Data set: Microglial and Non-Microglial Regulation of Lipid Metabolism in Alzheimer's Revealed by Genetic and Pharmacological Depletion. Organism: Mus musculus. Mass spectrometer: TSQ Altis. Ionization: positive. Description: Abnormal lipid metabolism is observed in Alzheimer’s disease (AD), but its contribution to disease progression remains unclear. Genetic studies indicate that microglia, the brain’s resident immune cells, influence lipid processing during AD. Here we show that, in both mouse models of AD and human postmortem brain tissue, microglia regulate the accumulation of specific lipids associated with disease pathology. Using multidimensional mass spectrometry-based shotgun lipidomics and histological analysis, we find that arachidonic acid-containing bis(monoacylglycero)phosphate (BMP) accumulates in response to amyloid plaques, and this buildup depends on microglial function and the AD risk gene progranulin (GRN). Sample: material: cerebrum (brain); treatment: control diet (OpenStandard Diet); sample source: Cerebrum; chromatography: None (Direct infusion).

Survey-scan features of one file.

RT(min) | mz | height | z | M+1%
0.05 | 592.7 | 1.5e5 | - | -
0.06 | 569.5 | 2.5e5 | - | -
0.06 | 532.0 | 1.4e5 | - | -
0.07 | 824.0 | 6.6e4 | - | -
0.07 | 798.0 | 4.8e4 | - | -
0.09 | 535.4 | 4.8e5 | - | -
0.09 | 538.4 | 7.8e4 | - | -
0.09 | 642.7 | 5.8e4 | - | -
0.10 | 698.8 | 6.5e4 | - | -
0.11 | 749.1 | 5.8e4 | - | -
0.12 | 613.8 | 7.5e5 | 1 | 26
0.12 | 542.7 | 4.0e5 | - | -
0.12 | 573.7 | 3.3e5 | - | -
0.12 | 578.8 | 3.0e5 | - | -
0.12 | 510.4 | 2.3e5 | - | -
0.12 | 550.8 | 1.7e5 | - | -
0.12 | 642.1 | 1.1e5 | - | -
0.12 | 661.8 | 9.9e4 | - | -
0.12 | 483.9 | 8.7e4 | - | -
0.12 | 724.5 | 5.7e4 | - | -
0.12 | 671.8 | 5.5e4 | - | -
0.12 | 715.8 | 5.1e4 | - | -
0.14 | 650.6 | 9.5e4 | - | -
0.14 | 781.6 | 5.6e4 | - | -
0.14 | 723.5 | 5.5e4 | - | -
0.14 | 743.6 | 4.7e4 | - | -
0.15 | 584.4 | 9.2e5 | - | -
0.15 | 516.6 | 8.3e5 | - | -
0.15 | 561.5 | 3.3e5 | - | -
0.15 | 703.8 | 8.6e4 | - | -
0.16 | 517.3 | 8.6e5 | - | -
0.16 | 512.6 | 1.2e5 | - | -
0.16 | 597.7 | 7.3e4 | - | -
0.17 | 605.8 | 2.1e5 | - | -
0.17 | 625.7 | 1.3e5 | - | -
0.17 | 593.8 | 1.2e5 | - | -
0.17 | 703.0 | 7.2e4 | - | -
0.17 | 711.4 | 6.0e4 | - | -
0.19 | 590.7 | 1.5e5 | - | -
0.19 | 544.4 | 1.4e5 | - | -
0.19 | 727.6 | 1.0e5 | - | -
0.19 | 793.1 | 3.4e4 | - | -
0.21 | 694.1 | 6.4e4 | - | -
0.21 | 756.7 | 4.3e4 | - | -
0.21 | 821.7 | 3.7e4 | - | -
0.26 | 493.9 | 2.4e5 | - | -
